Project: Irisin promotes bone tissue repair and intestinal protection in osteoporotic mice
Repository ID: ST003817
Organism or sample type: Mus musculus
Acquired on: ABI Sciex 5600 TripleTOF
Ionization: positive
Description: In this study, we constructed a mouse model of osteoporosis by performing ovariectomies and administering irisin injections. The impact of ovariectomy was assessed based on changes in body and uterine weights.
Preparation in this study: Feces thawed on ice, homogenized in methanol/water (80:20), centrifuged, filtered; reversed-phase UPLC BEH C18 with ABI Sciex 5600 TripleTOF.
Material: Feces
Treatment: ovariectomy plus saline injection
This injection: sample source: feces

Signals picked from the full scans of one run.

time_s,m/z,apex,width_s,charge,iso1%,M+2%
175,344.2546,6.5e6,11,-,-,-
175,164.5227,3.0e6,8,-,-,-
175,131.0856,2.8e6,8,-,-,-
175,241.1912,2.7e6,5,-,-,-
175,128.0496,2.6e6,6,-,-,-
175,167.1067,2.3e6,9,-,-,-
175,149.0962,2.2e6,11,-,-,-
175,249.1099,2.2e6,5,-,-,-
175,450.2473,1.5e6,4,-,-,-
175,318.1817,1.4e6,8,-,-,-
175,132.0445,1.4e6,6,-,-,-
175,278.1026,1.4e6,5,-,-,-
175,564.3596,1.3e6,4,-,-,-
175,569.3150,1.3e6,3,-,-,-
175,585.2890,1.1e6,3,-,-,-
175,366.2025,9.7e5,10,-,-,-
176,191.1068,6.8e6,8,1,13,-
176,156.5364,3.4e6,8,-,-,-
176,136.0757,2.9e6,11,-,-,-
176,85.0653,1.5e6,11,-,-,-
176,294.2067,1.1e6,5,-,-,-
176,277.1185,1.1e6,10,-,-,-
176,269.1750,9.0e6,5,1,15,9
176,251.1647,5.3e6,5,-,-,-
176,397.3067,5.3e6,5,1,26,-
176,325.1762,3.2e6,6,-,-,-
176,245.1496,2.0e6,7,-,-,-
176,183.1018,1.4e6,10,-,-,-
176,287.1857,1.1e6,5,-,-,-
177,323.1605,9.9e6,5,1,16,-
177,182.0814,5.6e6,6,-,-,-
177,230.1753,1.9e6,7,-,-,-
177,165.0911,1.8e6,13,-,-,-
177,357.2148,1.6e6,3,-,-,-
177,336.1921,1.3e6,13,-,-,-
177,210.1278,1.3e6,12,-,-,-
178,345.2582,1.0e6,12,-,-,-
178,194.1177,5.5e6,6,-,-,-
178,309.2177,3.4e6,6,-,-,-
178,353.0880,1.5e6,5,-,-,-
178,282.1340,1.3e6,11,-,-,-
178,379.2594,9.8e5,7,-,-,-
179,174.1126,5.1e6,9,-,-,-
179,265.1914,2.4e6,8,-,-,-
180,263.1392,5.0e6,7,1,13,-
180,225.1124,2.1e6,5,-,-,-
180,299.0852,2.0e6,4,-,-,-
180,455.3119,1.5e6,8,-,-,-
180,355.2332,1.4e6,7,-,-,-
180,126.0915,1.1e6,8,-,-,-
180,359.1453,1.1e6,8,-,-,-
180,360.1561,1.0e6,5,-,-,-
181,229.1438,3.5e6,7,1,12,-
181,210.1491,2.2e6,4,-,-,-
181,437.3014,2.1e6,6,-,-,-
181,245.1387,2.0e6,7,-,-,-
181,243.1230,1.9e6,5,-,-,-
181,179.1068,1.8e6,14,-,-,-
181,263.1286,1.5e6,6,-,-,-
181,212.1284,1.4e6,11,-,-,-
181,376.2236,1.3e6,6,-,-,-
181,377.2156,9.9e5,6,-,-,-
181,407.2396,7.9e6,7,1,18,-
181,123.0442,7.4e6,6,-,-,-
181,477.2713,5.1e6,6,1,25,-
181,219.1543,2.6e6,4,-,-,-
181,283.2020,2.0e6,5,-,-,-
181,351.2281,1.4e6,8,-,-,-
181,188.1541,1.1e6,6,-,-,-
182,637.2876,4.7e6,5,1,37,-
182,186.1127,3.9e6,7,-,-,-
182,180.1021,3.3e6,10,-,-,-
182,421.3067,3.1e6,4,1,28,-
182,335.2332,3.1e6,7,-,-,-
182,211.1567,3.0e6,4,2,21,-
182,202.1515,2.5e6,4,2,25,-
182,330.2644,2.0e6,13,-,-,-
182,341.1033,1.4e6,5,-,-,-
182,290.1965,1.4e6,5,-,-,-
182,368.2437,9.7e5,11,-,-,-
183,157.0861,3.2e6,5,-,-,-
183,266.1390,2.5e6,7,-,-,-
183,228.1022,2.2e6,5,-,-,-
183,460.2546,1.8e6,5,-,-,-
183,264.1961,1.5e6,11,-,-,-
183,175.0967,1.3e6,4,-,-,-
183,378.2393,1.0e6,9,-,-,-
183,327.2172,4.2e6,9,-,-,-
183,155.1068,2.6e6,11,-,-,-
183,345.2279,2.1e6,11,-,-,-
183,393.1774,2.0e6,6,-,-,-
183,385.2205,2.0e6,10,-,-,-
183,316.2123,1.8e6,9,-,-,-
183,201.0961,1.7e6,6,-,-,-
183,129.0912,1.1e6,43,-,-,-
185,164.0707,4.0e6,11,-,-,-
185,252.1597,2.5e6,5,-,-,-
185,141.0546,2.3e6,9,-,-,-
186,202.1228,2.5e6,5,-,-,-
186,342.2032,2.2e6,7,-,-,-
186,274.1652,1.3e6,5,-,-,-
186,254.1500,1.1e6,8,-,-,-
186,223.1696,5.2e6,6,1,15,-
186,271.1908,4.0e6,4,-,-,-
186,140.0706,2.3e6,8,-,-,-
186,266.1078,2.2e6,4,-,-,-
186,257.0899,1.8e6,5,-,-,-
186,224.0377,1.4e6,5,-,-,-
186,207.1382,1.3e6,8,-,-,-
186,195.1857,1.1e6,9,-,-,-
186,323.2334,1.1e6,6,-,-,-
186,148.0757,1.0e6,8,-,-,-
187,286.2016,1.8e6,5,-,-,-
187,358.2705,1.3e6,9,-,-,-
187,399.2600,1.1e6,10,-,-,-
188,284.1497,1.3e6,8,-,-,-
188,291.1165,1.2e6,7,-,-,-
188,430.2441,8.1e6,4,1,20,-
188,269.1750,7.0e6,5,1,12,-
188,285.1700,6.8e6,5,1,19,-
188,163.1119,4.7e6,6,-,-,-
188,303.1807,4.5e6,5,-,-,-
188,239.1644,4.3e6,5,-,-,-
188,205.1589,3.9e6,5,1,15,-
188,175.1483,3.2e6,4,-,-,-
188,292.1910,2.5e6,7,-,-,-
188,187.1484,2.5e6,5,-,-,-
188,441.2238,2.2e6,10,1,22,-
188,145.1013,2.0e6,5,-,-,-
188,482.2867,2.0e6,18,-,-,-
188,231.1382,1.7e6,13,-,-,-
188,113.0964,1.4e6,8,-,-,-
188,319.1657,1.3e6,10,-,-,-
188,421.2418,1.2e6,10,-,-,-
188,294.1815,1.1e6,20,-,-,-
188,322.2017,1.1e6,13,-,-,-
188,329.1709,1.0e6,25,-,-,-
188,161.1326,9.8e5,8,-,-,-
189,279.1707,9.1e6,10,1,15,-
189,307.1656,4.4e6,8,1,20,-
189,182.0814,4.3e6,11,-,-,-
189,413.3018,4.0e6,8,1,26,-
189,375.1911,1.3e6,6,-,-,-
189,348.1923,1.2e6,5,-,-,-
189,283.1543,1.0e6,11,-,-,-
190,289.1551,4.6e6,8,-,-,-
190,222.0763,3.5e6,5,-,-,-
190,270.1704,3.4e6,5,-,-,-
190,134.0602,2.7e6,7,-,-,-
190,320.1720,2.5e6,5,-,-,-
190,246.0799,1.6e6,5,-,-,-
190,331.1181,6.1e6,4,1,17,-
190,208.0970,2.8e6,6,-,-,-
190,374.1451,1.9e6,8,-,-,-
190,309.1812,1.5e6,8,-,-,-
190,288.1809,1.3e6,6,-,-,-
190,371.1275,1.3e6,8,-,-,-
191,411.2857,2.9e6,33,1,28,-
191,214.1440,1.3e6,12,-,-,-
191,291.1706,1.1e6,10,-,-,-
192,214.1076,9.1e6,5,1,12,-
192,168.1020,8.8e6,5,1,8,-
192,245.1753,3.3e6,4,-,-,-
192,227.1644,1.0e6,7,-,-,-
193,437.1712,3.9e6,4,1,27,-
193,120.0446,2.8e6,5,-,-,-
193,153.0547,1.9e6,9,-,-,-
193,557.3438,1.9e6,12,1,37,-
193,227.0917,1.9e6,6,-,-,-
193,646.3551,1.6e6,11,-,-,-
193,465.2676,1.5e6,8,-,-,-
193,417.3330,1.3e6,10,-,-,-
193,180.0657,1.3e6,7,-,-,-
193,409.2696,9.9e5,19,-,-,-
193,305.1169,2.8e6,10,-,-,-
193,186.0915,1.4e6,6,-,-,-
193,258.1339,1.4e6,10,-,-,-
193,292.1184,1.0e6,6,-,-,-
194,273.1237,6.3e6,6,1,17,-
194,285.1125,4.9e6,5,1,15,-
194,232.0971,4.7e6,7,1,14,-
194,176.0708,2.1e6,6,-,-,-
194,393.2751,1.9e6,25,-,-,-
194,379.2961,1.3e6,8,-,-,-
194,365.2540,1.1e6,13,-,-,-
194,345.1814,1.0e6,4,-,-,-
195,303.1706,3.6e6,11,-,-,-
195,255.1593,1.7e6,11,-,-,-
195,487.3496,1.3e6,8,-,-,-
195,279.2071,4.6e6,6,1,19,-
195,237.1963,3.9e6,6,1,13,-
195,278.2118,2.8e6,7,-,-,-
195,333.2066,1.9e6,6,-,-,-
195,273.1699,1.6e6,6,-,-,-
195,183.0654,1.2e6,7,-,-,-
195,315.1959,1.1e6,6,-,-,-
196,286.2380,1.0e7,4,1,14,-
196,349.2489,3.5e6,6,1,19,-
196,311.0917,2.7e6,5,1,18,-
196,509.2941,1.5e6,9,-,-,-
196,504.3384,1.0e6,9,-,-,-
197,316.1394,2.5e6,14,-,-,-
197,204.1748,1.4e6,10,-,-,-
197,145.0352,1.2e6,115,-,-,-
197,110.0716,1.0e6,6,-,-,-
198,273.1601,2.8e6,8,1,22,-
198,156.0767,1.7e6,7,-,-,-
198,385.1431,1.7e6,7,-,-,-
198,475.3383,1.5e6,6,-,-,-
198,202.1075,1.1e6,5,-,-,-
198,207.1857,9.0e6,6,1,13,-
198,215.1281,1.8e6,5,-,-,-
198,239.1280,1.8e6,7,-,-,-
198,184.0969,1.6e6,9,-,-,-
198,560.3697,1.2e6,6,1,37,-
198,216.1385,1.1e6,4,-,-,-
199,469.3106,4.8e6,18,-,-,-
199,365.1963,2.8e6,5,1,26,-
199,553.3196,1.5e6,9,-,-,-
199,259.1907,1.4e6,5,-,-,-
199,281.0812,1.2e6,4,-,-,-
199,133.0649,1.1e6,9,-,-,-
199,241.1797,1.1e6,6,-,-,-
199,537.3903,1.0e6,7,-,-,-
200,281.1177,7.9e6,4,1,21,-
200,409.3064,4.3e6,8,1,23,-
200,299.1280,3.9e6,5,-,-,-
200,377.2801,2.2e6,10,-,-,-
200,548.3644,1.4e6,7,-,-,-
200,205.0860,1.2e6,9,-,-,-
200,317.1391,1.1e6,5,-,-,-
201,241.1700,3.6e6,6,1,17,-
201,339.1013,1.5e6,4,-,-,-
201,244.1910,1.3e6,9,-,-,-
201,257.0958,1.3e6,4,-,-,-
201,382.1546,1.2e6,4,-,-,-
201,128.1071,1.1e6,11,-,-,-
202,489.3072,4.1e6,6,1,32,-
202,188.1282,3.4e6,8,-,-,-
202,192.1748,2.5e6,7,-,-,-
202,201.1122,2.3e6,10,-,-,-
202,290.2116,2.1e6,9,-,-,-
202,321.1447,1.8e6,14,-,-,-
202,311.1966,1.2e6,6,-,-,-
202,651.3028,1.2e6,10,-,-,-
202,299.1972,1.1e6,16,-,-,-
202,468.2501,1.0e6,6,-,-,-
202,262.6613,1.0e6,6,-,-,-
202,433.3280,9.9e5,10,-,-,-
203,597.3456,1.8e6,8,-,-,-
203,392.2908,1.8e6,5,-,-,-
203,592.3904,1.6e6,6,-,-,-
203,303.1342,1.5e6,16,-,-,-
203,305.1495,1.2e6,7,-,-,-
203,379.2120,9.9e5,4,-,-,-
204,324.2171,4.2e6,5,1,19,-
204,217.1072,3.3e6,6,-,-,-
204,335.1858,2.1e6,4,-,-,-
204,364.2588,1.5e6,5,-,-,-
204,225.1486,1.4e6,18,-,-,-
204,470.2650,9.7e5,5,-,-,-
205,219.1381,4.5e6,5,1,13,-
205,337.1760,3.7e6,5,1,18,-
205,174.1853,3.5e6,4,-,-,-
205,317.2112,1.7e6,7,-,-,-
205,137.0961,1.7e6,28,-,-,-
205,235.1329,1.5e6,6,-,-,-
205,289.1801,1.4e6,9,-,-,-
205,379.2595,1.4e6,8,-,-,-
205,376.2484,1.4e6,6,-,-,-
205,309.1657,1.3e6,5,-,-,-
205,527.3334,1.3e6,6,-,-,-
205,459.3431,1.2e6,7,-,-,-
205,532.2688,1.1e6,20,-,-,-
205,140.1070,9.9e5,14,-,-,-
205,348.1445,6.4e6,5,1,19,-
205,247.1541,4.8e6,4,1,15,-
205,193.1224,4.3e6,5,-,-,-
205,331.1179,3.1e6,6,-,-,-
205,339.1917,2.6e6,6,-,-,-
205,165.1274,2.3e6,7,-,-,-
205,147.1168,2.1e6,5,-,-,-
205,305.1862,1.8e6,12,-,-,-
205,226.1075,1.7e6,15,-,-,-
205,247.1330,1.3e6,16,-,-,-
205,636.4167,1.3e6,9,-,-,-
205,326.1712,1.2e6,6,-,-,-
205,269.1369,1.1e6,5,-,-,-
205,272.1495,1.1e6,6,-,-,-
205,175.1117,1.0e6,6,-,-,-
206,205.5491,2.3e6,8,-,-,-
206,641.3720,1.4e6,8,-,-,-
206,353.0997,1.2e6,6,-,-,-
207,359.1969,5.0e6,6,1,25,-
207,130.0863,4.8e6,6,-,-,-
207,397.1792,2.7e6,5,-,-,-
207,279.0866,1.7e6,4,-,-,-
207,198.1125,1.4e6,13,-,-,-
207,153.0910,1.3e6,25,-,-,-
208,171.1017,7.4e6,6,1,11,-
208,125.0962,4.5e6,7,-,-,-
208,189.1122,2.8e6,6,-,-,-
208,300.1806,1.5e6,8,-,-,-
208,284.0582,1.5e6,6,-,-,-
208,155.0596,1.2e6,6,-,-,-
208,97.1016,1.2e6,7,-,-,-
208,262.2379,8.4e6,4,1,14,-
208,270.1855,1.7e6,5,-,-,-
208,438.2849,1.7e6,5,-,-,-
209,424.2806,2.2e6,12,-,-,-
209,197.1172,2.1e6,15,-,-,-
209,536.2968,1.6e6,6,-,-,-
209,307.1656,1.3e6,5,-,-,-
209,276.1444,1.3e6,5,-,-,-
209,362.1503,1.2e6,3,-,-,-
209,680.4428,1.1e6,8,-,-,-
209,408.3113,9.7e5,3,-,-,-
210,334.2379,2.4e6,8,-,-,-
210,330.2640,2.3e6,6,-,-,-
210,184.1333,1.5e6,16,-,-,-
210,337.2487,1.4e6,6,-,-,-
210,685.3978,1.4e6,8,-,-,-
210,247.1441,1.0e6,4,-,-,-
210,367.2593,9.7e5,9,-,-,-
211,353.2477,4.4e6,5,1,25,-
211,453.2963,3.7e6,8,1,23,-
211,331.2478,3.3e6,8,-,-,-
211,97.0652,2.3e6,14,-,-,-
211,233.1537,2.3e6,18,-,-,-
211,245.1385,1.5e6,6,-,-,-
211,354.2258,1.5e6,8,2,32,-
212,291.1956,8.0e6,17,-,-,-
212,455.3119,5.0e6,7,1,30,-
212,251.1643,3.7e6,20,1,15,-
212,163.1329,3.2e6,11,-,-,-
212,367.2104,1.9e6,12,-,-,-
212,306.2638,1.6e6,5,-,-,-
212,284.1495,1.5e6,8,-,-,-
212,110.0715,1.5e6,4,-,-,-
212,260.0956,1.4e6,5,-,-,-
212,419.2907,1.3e6,13,-,-,-
212,724.4690,1.2e6,6,-,-,-
212,494.2878,1.2e6,15,-,-,-
212,729.4243,1.1e6,6,-,-,-
212,350.2616,9.8e5,8,-,-,-
212,219.1541,3.6e6,6,2,36,-
212,363.2382,2.6e6,8,-,-,-
212,457.3277,2.5e6,7,1,29,-
212,210.1126,1.9e6,29,-,-,-
212,156.0767,1.7e6,7,-,-,-
212,394.2570,1.1e6,3,-,-,-
213,228.1595,9.0e6,7,2,24,-
213,346.2590,6.1e6,6,1,20,-
213,265.1434,3.6e6,6,1,18,-
214,415.3170,3.8e6,7,1,23,-
214,157.1224,1.9e6,7,-,-,-
214,166.1227,1.6e6,8,-,-,-
214,190.0863,1.0e6,7,-,-,-
214,406.2954,6.6e6,5,1,25,-
214,292.2271,6.3e6,7,1,19,-
214,466.2917,5.0e6,6,1,25,-
214,376.2373,1.4e6,6,-,-,-
214,363.2644,1.3e6,20,-,-,-
214,390.2854,1.1e6,12,-,-,-
214,454.2566,1.1e6,11,-,-,-
215,299.0915,7.5e6,4,1,18,-
215,349.2586,5.2e6,11,-,-,-
215,435.2855,3.5e6,14,-,-,-
215,221.2013,3.3e6,8,1,16,-
215,330.1548,1.8e6,8,-,-,-
215,443.2181,1.8e6,4,-,-,-
215,255.1856,1.3e6,8,-,-,-
216,234.1489,7.0e6,5,1,15,-
216,263.1278,3.5e6,5,-,-,-
216,317.1498,3.1e6,5,-,-,-
216,621.2917,2.0e6,5,1,35,-
216,241.1798,1.6e6,10,-,-,-
216,398.2519,1.4e6,9,2,40,-
216,216.1384,1.4e6,6,-,-,-
216,184.0732,1.4e6,9,-,-,-
216,354.1916,1.2e6,5,-,-,-
217,206.0811,2.3e6,5,-,-,-
217,329.2116,2.0e6,6,-,-,-
217,614.3648,1.3e6,11,-,-,-
217,417.3325,4.7e6,6,1,20,-
217,326.2118,1.7e6,5,-,-,-
217,150.0913,1.4e6,8,-,-,-
217,299.1278,1.1e6,5,-,-,-
218,273.1805,3.5e6,5,-,-,-
218,421.2583,1.3e6,28,-,-,-
219,206.1903,7.1e6,6,1,16,-
219,347.2428,4.6e6,12,1,18,-
219,303.1340,4.0e6,6,1,18,-
219,190.0499,3.2e6,6,-,-,-
219,130.0651,2.9e6,8,-,-,-
219,335.1603,2.8e6,7,-,-,-
219,227.1278,2.4e6,7,-,-,-
219,306.2428,1.7e6,4,-,-,-
219,516.2991,1.5e6,11,-,-,-
219,325.1757,1.2e6,7,-,-,-
